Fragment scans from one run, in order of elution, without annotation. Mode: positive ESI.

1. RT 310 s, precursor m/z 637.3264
mz_values = [137.0946,149.0935,189.1054,203.1280,227.1266,277.2213,309.1782,315.1688,391.2106,397.1389,409.2461,419.2388,449.2089,547.3440,616.3423,634.3146,634.3599,634.4030,635.2803,635.3221,635.3826,637.3199]
intensity_values = [9,16,7,7,14,8,7,7,10,7,11,8,8,7,10,12,12,14,7,21,40,100]

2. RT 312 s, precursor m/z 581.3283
mz_values = [81.0686,107.0824,181.1280,189.1150,197.0974,209.1089,227.1301,307.1982,363.2153,379.2097,393.3014,398.2895,400.3076,407.2313,425.2101,471.1695,511.2005,577.4011,578.3925,579.2175,579.3431,581.3275]
intensity_values = [13,11,10,11,11,15,18,11,18,11,10,14,14,11,11,10,10,15,44,15,100,99]

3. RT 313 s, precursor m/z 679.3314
mz_values = [155.1141,184.0756,211.1030,212.1328,227.1294,351.2139,356.2317,365.2461,399.2450,409.2239,437.2164,453.2607,488.2672,491.2223,548.3155,643.3589,645.3572,676.3548,677.3117,677.3978,677.4426,679.3303]
intensity_values = [8,12,6,6,10,8,9,7,9,7,16,14,7,18,6,7,6,8,14,34,68,100]

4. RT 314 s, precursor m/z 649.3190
mz_values = [81.0694,139.1105,189.1096,249.1086,289.2408,317.1824,333.2206,337.0971,337.2388,338.2422,365.2203,436.2425,445.2045,461.2088,475.2275,611.2572,611.3390,629.3571,646.3999,647.3635,647.4155,649.3172]
intensity_values = [3,3,4,4,3,4,4,4,3,3,3,3,3,4,4,4,4,5,8,13,6,100]

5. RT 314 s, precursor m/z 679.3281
mz_values = [145.1006,163.0783,165.0986,184.0746,221.1578,229.1599,240.1457,291.1960,349.1701,393.1877,465.2794,491.2126,492.2308,551.7544,623.3455,660.4129,675.3770,676.3790,677.3024,677.3741,677.4445,679.3294]
intensity_values = [9,6,8,13,10,6,6,8,6,7,6,6,9,6,6,9,13,17,19,26,100,64]

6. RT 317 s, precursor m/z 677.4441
mz_values = [96.0894,149.0938,153.0909,165.0895,171.1210,184.0780,207.1012,227.1331,241.1570,360.2650,397.2331,412.6704,505.3116,539.3063,625.4149,657.4636,658.4388,674.5198,675.3361,675.3806,675.4490,677.4448]
intensity_values = [3,3,5,4,4,7,3,6,3,3,3,3,3,4,3,3,3,5,5,5,6,100]

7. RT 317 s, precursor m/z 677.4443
mz_values = [141.0979,182.0055,184.0744,189.1264,209.1577,227.1262,234.0482,285.1042,295.1529,309.0677,325.2198,341.1631,487.3514,519.2491,639.3409,657.4382,657.4849,673.4894,674.4029,675.3688,675.4125,677.4432]
intensity_values = [3,2,6,3,3,4,2,2,2,2,3,2,3,2,3,4,2,3,3,5,7,100]

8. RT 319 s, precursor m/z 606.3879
mz_values = [142.0818,149.0977,154.0848,172.0939,189.1147,227.1261,397.2237,401.2227,405.1587,421.2236,425.3417,426.3213,427.3218,427.3561,557.3419,569.3394,585.3273,585.3624,587.3438,603.3892,604.3580,606.3956]
intensity_values = [13,13,40,17,16,25,17,13,11,10,24,100,23,20,13,15,11,12,14,39,19,61]

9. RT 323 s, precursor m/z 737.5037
mz_values = [123.0822,135.1177,164.0373,201.1310,209.1288,227.1285,291.2182,305.1831,354.2373,398.2510,411.2388,419.2254,423.1864,445.2198,449.2509,478.3228,563.3157,567.2986,721.4142,735.3925,735.4669,737.5020]
intensity_values = [2,1,1,1,1,2,1,1,1,1,3,2,1,2,1,1,1,1,1,2,2,100]

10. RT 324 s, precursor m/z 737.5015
mz_values = [121.0997,153.0507,181.0961,184.0731,186.1291,204.1500,214.9769,221.1328,227.1283,387.2422,388.2072,399.2287,409.2293,428.2055,481.6856,682.2647,720.3911,734.3817,734.4914,735.3436,735.4167,737.5004]
intensity_values = [1,1,1,1,1,1,1,1,1,2,1,1,1,1,1,1,1,1,1,2,2,100]

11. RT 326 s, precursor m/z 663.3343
mz_values = [121.1015,161.1014,184.0766,228.1279,247.1588,249.1114,267.1165,277.2227,294.2101,373.2264,427.1060,437.2127,475.2379,476.2422,497.8018,624.3333,639.3481,660.3547,660.3917,661.3427,661.3972,663.3362]
intensity_values = [8,5,8,5,5,10,5,5,6,5,5,10,5,6,5,5,7,7,6,6,21,100]

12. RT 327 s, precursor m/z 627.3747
mz_values = [87.0437,125.0978,135.0779,171.1023,189.1159,227.1308,245.9386,280.1263,315.1874,331.1961,337.2149,415.2326,437.2109,439.2564,609.3759,610.4024,623.0328,624.0326,624.3416,625.0359,625.3190,625.3622]
intensity_values = [12,13,12,10,13,29,9,11,12,12,9,14,15,9,11,9,13,100,60,23,12,19]

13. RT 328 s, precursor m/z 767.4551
mz_values = [139.0753,213.1286,227.1278,245.0695,283.1420,325.2025,349.1547,383.1866,413.2235,416.2308,421.2088,443.2044,463.1817,511.3366,512.3394,579.3444,747.4265,751.4675,763.5063,765.3109,765.4374,767.4553]
intensity_values = [5,6,5,4,4,5,6,5,4,4,5,6,4,8,4,8,6,5,8,7,30,100]

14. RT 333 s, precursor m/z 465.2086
mz_values = [99.0452,103.0796,125.0628,133.1013,137.1205,183.1074,213.1777,255.1230,373.0922,385.2922,386.2959,387.2936,397.2772,419.1783,420.1830,428.3226,437.1897,438.2009,442.1988,458.1625,459.1704,463.3073]
intensity_values = [6,7,6,6,6,6,10,6,8,100,26,8,7,22,9,6,11,6,11,11,6,7]

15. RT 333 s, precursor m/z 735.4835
mz_values = [95.0877,119.0868,127.0765,219.1759,249.1541,280.1821,317.1829,341.2721,369.1743,369.1930,386.2960,413.2454,419.1741,546.3494,553.3405,715.3879,717.3928,718.4070,733.3686,733.4354,733.5061,735.4874]
intensity_values = [3,3,3,4,6,3,4,4,3,4,4,4,3,3,3,4,3,4,4,8,3,100]

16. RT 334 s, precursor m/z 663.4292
mz_values = [97.0639,121.1015,165.0897,173.1306,184.0728,195.1106,223.1435,249.0858,335.2224,437.2661,453.2370,455.2860,499.6982,625.3607,642.4501,643.4210,645.4240,645.4954,660.5030,661.3204,661.3992,663.4293]
intensity_values = [3,4,5,6,6,4,3,3,3,5,4,4,4,6,6,5,4,4,4,6,6,100]

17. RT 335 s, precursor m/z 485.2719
mz_values = [85.0662,89.0612,99.0779,109.0291,159.1150,161.1352,169.0558,239.1490,277.0067,295.0165,383.1544,401.1682,407.3361,419.1786,424.1812,437.1823,438.1891,442.1916,469.3010,469.3595,483.3099,485.2782]
intensity_values = [17,14,17,49,13,12,26,18,16,20,20,45,48,100,14,51,14,49,13,15,17,13]

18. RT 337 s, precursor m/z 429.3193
mz_values = [81.0234,101.0783,105.0697,121.1040,123.1118,149.1302,160.1190,161.1252,181.1144,218.0680,249.1483,255.2227,281.1757,289.1922,291.1647,293.2063,363.7103,391.2769,411.3418,413.2330,427.3193,429.3195]
intensity_values = [6,7,9,16,7,6,7,10,7,7,7,10,7,7,7,6,6,7,11,8,6,100]

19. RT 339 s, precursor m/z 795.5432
mz_values = [102.0648,110.1116,117.0900,137.0957,139.0404,159.1021,184.0733,201.1295,221.0732,233.1534,275.1629,309.2349,411.3690,494.2502,658.8658,719.4816,781.0669,791.4395,791.6050,792.5900,793.4472,795.5447]
intensity_values = [1,1,1,1,1,1,3,2,1,1,2,1,2,1,1,1,1,2,2,2,2,100]

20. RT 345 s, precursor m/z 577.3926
mz_values = [89.0629,95.0895,99.0572,111.0471,145.1002,180.0928,210.0860,221.2296,301.2762,314.2732,341.3090,387.2208,405.2433,419.2466,455.3311,481.2492,495.3907,500.1254,574.3267,575.2862,575.3414,577.3914]
intensity_values = [1,1,1,1,1,1,1,1,1,1,1,1,1,1,1,1,4,1,1,12,2,100]

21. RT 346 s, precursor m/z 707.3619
mz_values = [137.1029,151.1148,184.0753,221.1144,227.1380,309.2188,311.1934,323.1885,401.2087,485.3238,487.3679,509.4018,587.4141,605.4118,607.4347,627.4567,704.3331,704.3967,704.5104,705.3924,705.5363,707.3615]
intensity_values = [8,7,9,9,12,7,11,7,7,8,7,7,17,9,12,7,7,15,9,18,11,100]

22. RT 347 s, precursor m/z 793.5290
mz_values = [171.1184,184.0828,227.1305,291.1107,293.2367,317.0766,373.1945,423.3460,469.2532,510.7314,624.8198,676.4600,693.4719,694.4773,694.5373,695.4866,789.4362,790.3948,790.4485,791.4515,791.5391,793.5255]
intensity_values = [4,6,7,4,6,4,7,4,6,4,4,4,16,20,4,5,5,5,9,15,7,100]

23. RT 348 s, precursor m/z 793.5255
mz_values = [125.0940,129.0942,145.0989,191.1034,243.1362,277.1399,308.1322,322.1706,437.2151,605.3499,636.3274,693.4750,694.4857,755.4229,776.3999,789.4471,790.4774,790.5101,791.4097,791.4859,791.5372,793.5284]
intensity_values = [4,5,5,5,4,5,4,4,6,5,4,20,9,4,6,5,4,6,11,4,4,100]

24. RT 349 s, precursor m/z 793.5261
mz_values = [149.0996,152.1172,184.0838,199.1356,227.1314,277.0679,280.1154,326.1174,502.3463,693.4709,695.4868,789.4360,789.5709,790.3992,790.4415,790.5352,790.6035,791.0053,791.4089,791.5466,791.5936,793.5272]
intensity_values = [3,3,3,3,6,3,3,3,3,20,3,3,3,4,7,5,4,4,5,4,3,100]

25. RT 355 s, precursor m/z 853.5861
mz_values = [126.0662,142.0778,159.1133,184.0704,200.1126,213.1331,234.1938,273.0686,385.1740,505.3044,527.2784,527.3180,672.3708,710.4614,849.6109,849.6516,850.5081,851.4219,851.5060,851.5574,851.6132,853.5844]
intensity_values = [1,1,1,1,1,1,1,1,1,1,1,1,1,1,1,1,1,1,1,2,1,100]

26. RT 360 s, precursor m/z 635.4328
mz_values = [101.0189,122.0666,133.1000,155.1032,169.0975,184.0705,188.1080,199.2110,229.1585,293.2091,295.2288,318.1378,329.6963,337.2191,434.2131,556.3998,594.4294,614.4507,617.3677,633.3649,633.4511,635.4337]
intensity_values = [3,3,3,3,3,3,3,3,3,3,3,3,3,3,3,3,4,4,3,3,7,100]

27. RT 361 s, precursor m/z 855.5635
mz_values = [133.0857,153.1115,205.1248,209.1547,227.1226,233.1589,281.1917,285.2263,322.1918,365.1407,489.3211,514.3550,529.2861,546.2214,797.5342,851.4951,851.5702,852.4773,852.5246,852.6085,853.5858,855.5655]
intensity_values = [1,1,2,1,1,1,1,2,1,1,1,1,1,1,1,3,7,2,1,7,47,100]

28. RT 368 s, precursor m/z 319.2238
mz_values = [163.0309,202.0843,207.1183,211.1161,219.1527,235.0587,244.1350,245.0691,245.1788,255.2352,263.0757,263.1971,270.1580,275.1368,287.8835,297.1667,301.0858,303.2341,308.2115,317.0294,317.2057,319.2265]
intensity_values = [4,5,6,4,5,4,5,4,3,5,5,5,5,5,3,6,3,4,5,6,12,100]

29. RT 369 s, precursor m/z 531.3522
mz_values = [125.0945,127.1136,133.0850,177.1120,189.1148,201.1483,227.1249,245.1350,294.1949,295.1946,343.2487,369.2265,371.2407,372.2501,387.2390,388.2442,513.3490,514.3452,528.3344,529.3525,529.8045,531.3508]
intensity_values = [18,9,5,7,14,12,13,9,6,4,24,19,21,6,33,7,25,6,8,29,8,100]

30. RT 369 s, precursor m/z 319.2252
mz_values = [93.0718,105.0541,108.0865,119.0845,123.0822,131.0667,139.0470,164.0312,185.1225,200.1512,203.1803,207.0995,227.1649,231.1250,240.2352,275.1610,282.1029,286.6864,296.6961,317.1566,317.2071,319.2259]
intensity_values = [4,5,5,4,8,4,5,6,7,7,4,5,5,5,5,5,7,6,4,4,4,100]

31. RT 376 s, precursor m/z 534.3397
mz_values = [85.0990,89.0617,133.0873,137.0922,141.1618,166.0887,177.1098,199.2059,210.1148,213.2221,221.1399,245.1399,348.1944,452.3958,457.3495,458.3487,531.3285,531.8525,532.2474,532.3150,532.3646,534.3389]
intensity_values = [9,3,10,2,4,2,4,2,5,2,3,2,2,3,12,5,15,7,2,3,5,100]

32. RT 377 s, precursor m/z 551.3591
mz_values = [85.1003,89.0580,117.0927,133.0854,141.1618,167.1061,176.1388,177.1079,188.1079,259.1731,261.2533,317.2353,333.1830,369.3163,465.2414,545.3757,545.8655,548.3275,548.3652,549.3423,549.4011,551.3554]
intensity_values = [2,4,3,4,2,2,2,4,2,2,2,1,2,2,4,2,2,2,2,7,3,100]

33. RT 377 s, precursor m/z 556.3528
mz_values = [85.1001,89.0596,97.0978,102.0689,133.0849,141.1656,155.1009,169.1988,177.1116,199.1295,221.1426,283.1756,316.2214,333.1950,461.2740,461.7588,545.3594,545.8623,553.3542,553.8665,554.3739,556.3503]
intensity_values = [2,11,2,2,9,2,2,2,6,2,2,2,2,2,3,2,7,3,7,9,6,100]

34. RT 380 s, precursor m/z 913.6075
mz_values = [133.0829,909.6118,910.6195,911.6208,913.6060]
intensity_values = [1,8,4,2,100]

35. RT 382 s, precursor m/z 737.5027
mz_values = [734.5455,737.5030]
intensity_values = [1,100]

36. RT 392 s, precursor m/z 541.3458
mz_values = [85.1001,89.0611,99.1214,119.0839,133.0853,141.1629,177.1156,189.0469,227.1319,245.1412,267.1844,279.2324,343.2244,353.2769,523.3526,538.3374,538.8439,539.2996,539.3439,539.4272,539.8374,541.3457]
intensity_values = [11,4,2,3,11,4,5,3,7,4,2,3,2,2,6,11,4,4,20,2,6,100]

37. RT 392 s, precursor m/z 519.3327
mz_values = [85.0991,89.0602,99.0792,102.0674,115.0767,117.0904,141.1675,144.0759,177.1135,184.0721,199.1173,516.3195,516.3759,516.8206,517.2741,517.3702,517.8314,519.3329]
intensity_values = [2,5,2,2,2,2,3,2,2,3,2,3,2,3,2,81,3,100]

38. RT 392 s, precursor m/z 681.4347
mz_values = [87.0422,93.0678,165.1645,175.1300,184.0709,187.1418,197.0743,257.2035,275.1997,331.2239,385.2293,407.3111,429.2502,472.3078,493.3242,494.3304,605.4374,661.4381,663.4202,678.3978,679.4113,681.4346]
intensity_values = [1,2,1,2,2,2,1,1,1,2,1,1,1,1,7,2,1,1,2,4,8,100]

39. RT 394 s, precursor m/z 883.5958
mz_values = [133.0827,142.1652,227.1199,259.1287,387.2825,397.1899,416.3335,425.2795,453.8244,587.3420,834.5281,835.5893,879.4927,879.5364,879.6275,880.5958,880.6404,881.5005,881.5652,881.6131,881.7181,883.5958]
intensity_values = [1,1,1,1,1,1,1,1,1,1,1,1,1,1,3,2,2,1,2,3,1,100]

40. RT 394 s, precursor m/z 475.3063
mz_values = [85.1019,87.0430,89.0577,99.0813,108.0853,115.0744,117.0903,133.0876,137.1085,141.1642,143.0720,175.1302,177.1074,209.1918,210.1937,221.1371,237.1710,249.1828,472.2969,472.8014,473.3411,475.3071]
intensity_values = [3,5,4,5,8,5,7,5,5,9,2,3,3,8,3,4,2,4,5,6,33,100]

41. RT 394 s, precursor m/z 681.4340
mz_values = [99.0817,159.1171,177.1063,199.2128,227.1321,293.2144,351.2526,395.2463,429.2583,487.3004,491.3197,493.3185,495.3669,519.3244,660.4492,663.4197,664.4279,678.1915,678.4418,679.3387,679.4443,681.4335]
intensity_values = [1,1,2,2,1,2,2,1,1,1,2,3,1,1,1,2,1,1,4,1,9,100]

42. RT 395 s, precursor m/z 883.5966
mz_values = [141.1623,163.1123,194.1220,295.1950,321.2453,399.2711,402.3392,452.3085,507.3138,547.3157,577.3480,708.4670,709.1408,817.5291,862.6163,879.5661,879.6340,880.5352,880.5955,881.5145,881.6049,883.5965]
intensity_values = [1,1,1,1,1,1,1,1,1,1,1,1,1,1,1,2,3,1,2,1,3,100]

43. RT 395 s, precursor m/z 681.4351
mz_values = [125.0919,133.0893,137.1316,184.0726,251.0937,259.1640,291.2334,351.2486,352.2534,415.2603,493.3258,494.3253,494.3418,590.4124,637.4065,677.4868,678.3844,678.4495,679.3445,679.4355,679.9269,681.4343]
intensity_values = [1,2,1,1,1,1,1,3,2,1,4,1,1,1,1,1,1,3,2,9,1,100]

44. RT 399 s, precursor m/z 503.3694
mz_values = [87.0434,99.0800,101.0933,108.0859,117.0904,118.0935,135.1011,137.1061,166.1263,175.1321,195.1496,204.1567,213.1645,233.1762,234.1725,262.2014,291.2163,309.2298,425.3089,467.3178,485.3198,501.3375]
intensity_values = [14,7,5,52,65,4,4,25,22,39,9,11,5,14,5,6,6,5,6,4,7,100]

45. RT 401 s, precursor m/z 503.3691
mz_values = [87.0444,99.0806,101.0959,108.0859,115.0757,117.0917,137.1051,138.1079,166.1291,175.1318,195.1501,204.1510,215.1783,233.1745,251.1860,367.2653,443.3407,501.3399]
intensity_values = [7,2,3,39,2,16,16,3,12,16,3,3,2,8,2,2,5,100]

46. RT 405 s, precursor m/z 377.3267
mz_values = [85.1003,86.1039,101.0612,103.0726,111.1304,117.0903,118.0943,120.0798,128.0688,141.1626,142.1746,159.0865,195.1255,199.2080,200.7677,223.1471,237.1674,238.1803,317.2635,327.2415,375.2873,377.3272]
intensity_values = [76,8,17,9,10,42,13,12,10,100,13,9,16,34,11,10,31,10,10,9,12,52]

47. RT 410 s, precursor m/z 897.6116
mz_values = [138.0981,199.2064,371.2572,383.2797,421.3196,433.2427,437.3113,439.3223,445.2957,475.3076,481.3646,547.3209,554.3401,565.4095,695.4437,893.6587,894.5099,894.6016,895.5335,895.5840,895.6678,897.6128]
intensity_values = [1,1,1,1,1,1,1,1,2,1,2,1,1,1,1,4,1,2,2,3,1,100]

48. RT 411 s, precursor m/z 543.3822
mz_values = [81.0311,99.0840,117.0907,118.0969,157.1027,159.1149,175.1325,186.1241,215.1460,227.1306,233.1776,245.1360,273.1871,313.1974,340.3120,389.2522,447.2976,505.3330,525.3798,540.3765,541.3871,543.3848]
intensity_values = [80,18,100,19,45,14,67,77,52,21,25,34,19,20,15,39,36,43,20,21,27,34]

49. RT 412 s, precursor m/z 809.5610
mz_values = [85.0953,121.0654,173.0960,355.2820,805.4946,805.5886,806.5662,806.6155,807.4572,807.5017,809.5610]
intensity_values = [1,1,1,1,1,1,1,1,1,1,100]

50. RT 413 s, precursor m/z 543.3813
mz_values = [81.0303,99.0798,117.0907,133.0908,157.1035,175.1326,177.1186,186.1241,215.1445,233.1775,244.1670,273.1850,291.2199,313.2007,331.2100,389.2524,447.2933,505.3355,506.3386,537.3619,541.3879,543.3821]
intensity_values = [46,27,53,18,46,43,15,100,42,25,19,18,15,15,18,26,46,23,13,15,12,15]

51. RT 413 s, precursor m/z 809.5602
mz_values = [201.1294,227.1259,263.0797,279.2102,484.3216,493.3470,495.3448,805.5305,805.5966,806.4941,806.6002,807.4274,807.5219,809.5596]
intensity_values = [1,1,1,1,1,1,1,1,2,1,2,1,1,100]

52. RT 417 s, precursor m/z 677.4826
mz_values = [184.0713,421.2633,675.3755,675.4229,677.4818]
intensity_values = [1,1,1,2,100]

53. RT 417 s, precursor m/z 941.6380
mz_values = [89.0604,465.3333,466.3432,479.3451,494.3420,495.3337,496.3507,497.3593,937.5450,937.6855,938.6090,938.6909,939.5809,939.6358,941.6375]
intensity_values = [1,3,1,1,1,1,1,2,1,5,1,2,1,1,100]

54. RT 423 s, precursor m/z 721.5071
mz_values = [719.4329,721.5073]
intensity_values = [1,100]

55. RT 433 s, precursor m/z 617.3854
mz_values = [89.0603,133.0853,166.0926,245.9369,246.9190,247.9308,269.9382,287.9477,289.9438,331.9508,393.9679,413.9728,455.9899,475.9928,477.9895,540.0043,558.0180,614.4171,615.3732,615.4225,615.7183,617.3835]
intensity_values = [7,9,6,15,11,12,7,12,10,11,15,8,11,13,15,30,10,6,8,9,10,100]

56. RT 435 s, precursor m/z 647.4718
mz_values = [89.0584,107.0685,115.0746,117.0909,157.1060,161.1304,166.0878,177.1100,184.0717,201.1290,210.1148,215.1403,244.1649,287.1823,477.3118,485.3257,644.4412,644.5150,645.1002,645.4030,645.4581,647.4715]
intensity_values = [3,1,2,3,1,1,1,1,2,2,1,2,1,1,1,1,1,1,2,2,2,100]

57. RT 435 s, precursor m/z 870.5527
mz_values = [85.1041,89.0554,133.0865,177.1097,199.1241,265.1736,283.2637,309.1887,333.1906,702.4094,837.5454,838.5475,859.5620,860.0560,860.5649,866.0880,866.5451,867.5104,867.6132,868.0749,868.5757,870.5507]
intensity_values = [1,1,3,2,1,1,1,1,1,1,1,1,1,1,1,1,1,1,2,18,22,100]

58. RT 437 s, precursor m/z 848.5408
mz_values = [89.0618,133.0856,144.0750,155.1022,157.0912,177.1065,201.1239,276.1552,335.1396,453.3027,703.4137,815.5367,816.0369,833.4716,838.5416,839.0163,844.5785,845.0086,845.5269,846.0604,846.5651,848.5391]
intensity_values = [2,2,1,1,1,1,1,1,1,1,1,1,1,1,1,1,1,1,2,16,17,100]

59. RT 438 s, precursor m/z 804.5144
mz_values = [89.0593,133.0848,144.0778,155.1023,166.0892,177.1120,184.0727,221.1394,265.1605,276.1615,309.1905,313.3100,357.3368,377.2130,771.5126,772.0025,793.5250,794.0234,801.5073,802.0347,802.5365,804.5141]
intensity_values = [2,3,1,1,1,2,1,2,1,1,1,1,1,1,1,1,1,1,1,20,19,100]

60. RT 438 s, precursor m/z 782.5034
mz_values = [80.0553,89.0594,117.0952,133.0843,144.0762,166.0907,177.1107,199.1259,221.1405,243.1514,265.1633,309.1948,313.3058,333.1838,357.3368,375.1959,771.5048,779.4807,779.5421,780.0192,780.5240,782.5004]
intensity_values = [1,3,1,3,1,1,2,1,2,2,1,1,1,1,1,1,1,1,2,16,14,100]

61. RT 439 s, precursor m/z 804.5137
mz_values = [89.0591,102.0673,117.0937,133.0849,144.0757,177.1165,184.0734,221.1349,265.1632,331.1696,377.2168,421.2395,761.4949,772.0253,793.5295,794.0250,800.5726,801.5016,801.5455,802.0356,802.5344,804.5135]
intensity_values = [3,1,1,3,1,1,1,1,1,1,1,1,1,1,1,1,1,1,1,17,19,100]

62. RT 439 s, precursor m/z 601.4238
mz_values = [81.0307,99.0816,115.0739,117.0914,157.1029,175.1332,176.1327,186.1233,206.1377,215.1467,233.1769,244.1668,273.1872,302.2089,313.1953,331.2100,389.2498,390.2515,429.2910,447.2917,505.3312,563.3813]
intensity_values = [27,18,11,59,34,43,10,100,17,51,19,47,13,13,17,13,32,14,10,54,29,31]

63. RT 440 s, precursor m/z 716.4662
mz_values = [85.1002,89.0591,117.0897,131.0688,133.0866,155.1015,177.1128,199.1251,221.1387,225.2573,243.1510,265.1674,313.3078,333.1902,357.3377,705.4716,705.9734,706.4757,713.4432,713.9828,714.4827,716.4605]
intensity_values = [1,6,2,1,8,1,5,2,4,1,2,2,1,1,1,2,2,1,1,16,14,100]
